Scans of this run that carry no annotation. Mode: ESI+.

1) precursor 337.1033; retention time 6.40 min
strong (>30%): 337.103
weak (<5%): 119.085 151.093 153.127 159.113 163.074 195.172 227.200 228.058 273.143 289.174 291.158 304.105 319.323

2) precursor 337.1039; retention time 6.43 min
strong (>30%): 337.103
medium (5-30%): 125.018 139.097 188.107 258.152 276.973
weak (<5%): 133.102 181.056 266.278 279.094 303.176 319.191 320.163 321.206

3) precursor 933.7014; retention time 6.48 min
strong (>30%): 343.220 355.214 373.225 635.452 636.456
medium (5-30%): 337.203 356.218 374.229 637.459 641.467
weak (<5%): 338.207 344.224

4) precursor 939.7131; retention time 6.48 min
strong (>30%): 343.221
medium (5-30%): 344.224 641.469 642.473
weak (<5%): 345.228 355.214 635.449 636.455 637.459

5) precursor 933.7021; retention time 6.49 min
strong (>30%): 343.221 355.214 373.225 635.453 636.456
medium (5-30%): 337.204 356.218 374.228 637.458
weak (<5%): 344.224 357.218 641.471

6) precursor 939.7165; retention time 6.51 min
strong (>30%): 343.221
medium (5-30%): 344.224 641.470 642.473
weak (<5%): 345.228 355.214 636.458 637.458

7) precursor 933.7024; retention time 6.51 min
strong (>30%): 343.220 355.215 373.224 635.453 636.456
medium (5-30%): 337.203 356.217 374.228 637.459 641.471
weak (<5%): 344.223

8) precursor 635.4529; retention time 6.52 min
strong (>30%): 337.104 355.214 373.227 635.452
medium (5-30%): 337.201 338.104 343.220 356.219 374.227
weak (<5%): 373.171 375.218 375.248 378.223 633.347

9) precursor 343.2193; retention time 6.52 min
strong (>30%): 343.219
medium (5-30%): 76.038 82.063 105.036 133.101 146.104 146.860 150.098 153.120 169.054 275.077 335.239 341.260 341.305

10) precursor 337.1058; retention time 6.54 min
strong (>30%): 337.103
weak (<5%): 87.046 123.041 123.080 153.132 165.124 166.093 181.085 190.078 205.078 318.223 318.256 326.954 335.207

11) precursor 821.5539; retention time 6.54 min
strong (>30%): 821.547
medium (5-30%): 109.066 126.054 184.075 310.889 341.307 346.208 355.251 356.270 373.295 412.200 431.276 526.308 694.318

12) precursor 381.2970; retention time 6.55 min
strong (>30%): 381.295
medium (5-30%): 82.946 110.068 208.998 321.236 322.233 343.223 344.214 355.212 357.231 379.223 379.328
weak (<5%): 160.975 168.090

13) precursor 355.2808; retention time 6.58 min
strong (>30%): 355.279
medium (5-30%): 120.064 331.303
weak (<5%): 123.062 131.090 181.194 200.032 218.776 313.747 322.995 337.110 337.334 342.768 349.305

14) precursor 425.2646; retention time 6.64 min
strong (>30%): 85.028 425.263
medium (5-30%): 172.047 267.082 272.139 339.232 343.182 359.261 365.146 367.282 374.257 399.183 423.347 423.673

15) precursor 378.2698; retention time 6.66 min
strong (>30%): 378.267
medium (5-30%): 80.944 109.101 129.001 133.089 195.118 213.105 251.103 264.080 272.934 310.837 343.215 355.333 376.258

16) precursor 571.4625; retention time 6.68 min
strong (>30%): 89.061 133.085 371.227 571.460
medium (5-30%): 131.076 177.111 313.270 327.201 371.182 373.232 434.793 480.034 553.429 569.536

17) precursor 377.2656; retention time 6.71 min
strong (>30%): 377.267
weak (<5%): 80.947 89.061 97.994 118.087 135.121 185.108 208.061 236.088 287.228 341.076 359.338 369.006 375.257

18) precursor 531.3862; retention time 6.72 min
strong (>30%): 531.384
medium (5-30%): 337.204
weak (<5%): 104.110 166.087 167.141 186.161 243.014 247.155 262.994 273.076 319.195 343.312 345.213 374.248

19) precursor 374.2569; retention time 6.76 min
strong (>30%): 374.254
medium (5-30%): 81.068 95.088 131.001 149.014 149.132 243.131 263.234 313.201 337.146 337.200 337.273 339.225 355.205

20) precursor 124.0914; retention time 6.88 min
strong (>30%): 83.059 86.764

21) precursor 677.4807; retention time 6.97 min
strong (>30%): 677.478
medium (5-30%): 164.931 186.077 203.967 223.101 299.236 337.094 344.324 361.668 370.865 425.316 537.516 538.522 563.308

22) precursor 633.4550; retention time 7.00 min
strong (>30%): 633.458
medium (5-30%): 85.027 149.134 165.969 250.181 299.132 426.264 427.146 554.762 629.624 630.323 630.355 631.405
weak (<5%): 298.281

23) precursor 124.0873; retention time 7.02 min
strong (>30%): 124.086
medium (5-30%): 107.061

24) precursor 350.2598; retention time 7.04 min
strong (>30%): 239.237 313.272 314.275 331.216 350.257
medium (5-30%): 97.010 112.027 121.034 205.033 212.134 231.151 240.244 281.174 313.201

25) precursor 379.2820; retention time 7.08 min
strong (>30%): 379.280
medium (5-30%): 127.156 196.117 243.124 253.918 265.282 270.337 288.142 310.093 339.225 360.347 377.183 377.258 377.317

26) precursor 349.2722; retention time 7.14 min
strong (>30%): 349.270
weak (<5%): 113.097 151.086 187.094 220.135 224.954 233.097 284.113 305.179 307.133 309.212 323.180 347.349

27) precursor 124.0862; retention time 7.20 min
strong (>30%): 124.085
medium (5-30%): 80.960
weak (<5%): 83.057

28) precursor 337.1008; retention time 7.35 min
strong (>30%): 82.950 299.364 314.300 335.258
medium (5-30%): 106.966 203.989 216.139 223.099 255.145 335.338

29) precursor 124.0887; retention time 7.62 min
strong (>30%): 124.088
medium (5-30%): 83.062
weak (<5%): 96.046 97.078 115.965

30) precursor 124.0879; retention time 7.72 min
strong (>30%): 124.087
weak (<5%): 83.053

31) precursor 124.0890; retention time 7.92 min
strong (>30%): 124.087
weak (<5%): 80.105 83.059 84.046 96.045 97.078 102.956

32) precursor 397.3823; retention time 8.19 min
strong (>30%): 397.378
medium (5-30%): 111.117 161.132 165.130 175.142 176.969 203.186 228.990 234.227 258.223 301.302 357.794 378.004 380.357

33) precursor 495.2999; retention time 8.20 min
strong (>30%): 495.300
medium (5-30%): 379.329
weak (<5%): 86.096 184.070 184.900 221.235 245.846 288.134 302.955 324.239 355.310 355.335 362.938 493.393

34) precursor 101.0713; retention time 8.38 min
strong (>30%): 101.071
weak (<5%): 83.052

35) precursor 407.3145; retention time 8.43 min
strong (>30%): 407.313
medium (5-30%): 90.974 97.029 125.065 126.030 161.068 169.035 184.072 210.112 238.951 261.143 339.185 405.184 405.377

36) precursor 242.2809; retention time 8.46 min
strong (>30%): 242.282
medium (5-30%): 107.966 111.084 138.100 184.890 202.132 216.109 224.204

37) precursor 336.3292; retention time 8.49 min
strong (>30%): 85.102 88.074 97.104 123.067 125.133 138.131 172.088 175.971 229.226 249.259 265.197 268.268 321.331 334.316

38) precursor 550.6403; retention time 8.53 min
strong (>30%): 81.030 117.090 123.080 248.163 282.282 296.328 298.347 299.355 386.103 498.735
medium (5-30%): 119.085 126.030 190.901 495.841

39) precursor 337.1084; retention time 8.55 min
strong (>30%): 337.104
medium (5-30%): 121.101 184.881 213.099
weak (<5%): 82.945 97.104 109.100 169.039 201.104 214.129 219.987 227.214 274.897 335.216

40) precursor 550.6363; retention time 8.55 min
strong (>30%): 550.629
medium (5-30%): 298.345
weak (<5%): 184.876 186.887 192.089 233.031 233.195 277.156 282.281 299.344 303.830 409.263 431.954 536.532

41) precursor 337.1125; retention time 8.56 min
strong (>30%): 81.067 151.098 205.029 217.158 240.116 251.734 261.265 265.093 270.002 296.969 303.307 308.898 335.167 335.306

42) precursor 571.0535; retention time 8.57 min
strong (>30%): 571.053
medium (5-30%): 117.098 157.125 186.141 247.833 273.226 282.282 290.722 299.279 359.238 446.051 553.545 567.604 568.586

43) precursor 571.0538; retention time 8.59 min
strong (>30%): 571.056
medium (5-30%): 85.099 103.134 115.078 117.089 164.006 186.130 282.279 300.292 354.810 487.322 566.158 568.567 568.606

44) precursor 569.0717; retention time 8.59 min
strong (>30%): 117.092 121.063 179.101 247.829 248.159 267.826 273.190 282.273 300.290 310.320 312.326 352.801 525.220 566.474

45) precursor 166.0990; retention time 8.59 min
strong (>30%): 124.087 166.098
medium (5-30%): 110.060 124.039 125.087 126.083 151.015 151.065
weak (<5%): 122.086 149.101

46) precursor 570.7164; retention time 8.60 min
strong (>30%): 570.719
medium (5-30%): 282.281 300.289 568.573
weak (<5%): 117.095 175.132 190.899 210.166 267.184 272.869 280.260 352.784 409.237 520.630

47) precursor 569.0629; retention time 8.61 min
strong (>30%): 117.091 175.134 283.284 310.308 327.333 514.700
medium (5-30%): 186.129 267.177 282.242 282.281 428.897 448.339 457.742 525.352

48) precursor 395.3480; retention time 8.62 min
strong (>30%): 395.349
medium (5-30%): 82.945 90.976 101.068 143.004 158.972 162.975 184.875 226.955 264.266 337.100 393.191 393.231 393.357

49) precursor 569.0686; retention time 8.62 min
strong (>30%): 81.033 87.045 117.094 175.130 187.142 215.142 244.166 267.159 282.280 300.292 324.817 331.223 371.245 418.348

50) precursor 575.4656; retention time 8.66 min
strong (>30%): 575.470
medium (5-30%): 133.101 184.886 295.227 321.222 357.283 504.435 572.056 573.350
weak (<5%): 163.065 343.215 506.448 571.050 572.718

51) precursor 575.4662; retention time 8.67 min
strong (>30%): 575.473
medium (5-30%): 107.084 109.022 184.027 200.947 264.264 321.244 322.237 337.140 357.270 504.443 505.446 573.246 573.516

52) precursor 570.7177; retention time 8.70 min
strong (>30%): 570.721
medium (5-30%): 117.089 140.069 215.141 282.288 300.288 467.305 568.568
weak (<5%): 282.192 390.271 525.186 535.539 568.190 568.521

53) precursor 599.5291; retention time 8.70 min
strong (>30%): 123.119 141.131 149.134 151.118 167.140 169.125 243.174 263.235 281.246 297.248 299.260 317.224 317.261 394.890

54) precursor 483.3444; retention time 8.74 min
strong (>30%): 483.344
medium (5-30%): 153.058 158.962 192.013 264.271 282.279 288.996 313.262 319.120 464.444 480.350 480.521 481.414 481.517

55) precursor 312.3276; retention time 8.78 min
strong (>30%): 312.331
medium (5-30%): 83.089 90.978 110.106 196.202 209.111 254.142 270.277 294.313 310.132
weak (<5%): 294.244

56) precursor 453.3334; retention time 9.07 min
strong (>30%): 187.035 453.329
medium (5-30%): 166.127 169.093 221.141 251.164 268.148 284.816 297.233 302.822 436.412 450.358 451.227 451.485

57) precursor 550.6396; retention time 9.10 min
strong (>30%): 262.257 298.348 536.495
medium (5-30%): 80.949 94.066 216.978 238.253 264.268 299.350 319.192 507.166 530.493 547.432 548.406

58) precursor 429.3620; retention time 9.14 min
strong (>30%): 90.978 163.114 165.090 226.955
medium (5-30%): 135.083 137.098 149.094 166.099 177.093 187.114 205.123 380.305 411.359 427.313

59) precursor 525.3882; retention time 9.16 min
strong (>30%): 190.905 325.209 522.594 525.385
medium (5-30%): 184.887 208.921 243.201 243.263 245.146 246.153 326.210 355.317 522.526 523.605

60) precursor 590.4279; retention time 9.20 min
strong (>30%): 587.553 588.548
medium (5-30%): 80.948 82.947 226.954 284.808 286.903 355.806 425.198 532.467 533.471 569.509 587.472 588.374

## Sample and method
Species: Homo sapiens
MS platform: impact
Sample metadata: method: C18 reverse phase, ESI positive, Maxis Impact HD; extract: ethanol-water (9:1); material: feces; time: day 18; clinical group: healthy
Project: Malawi Legume Study
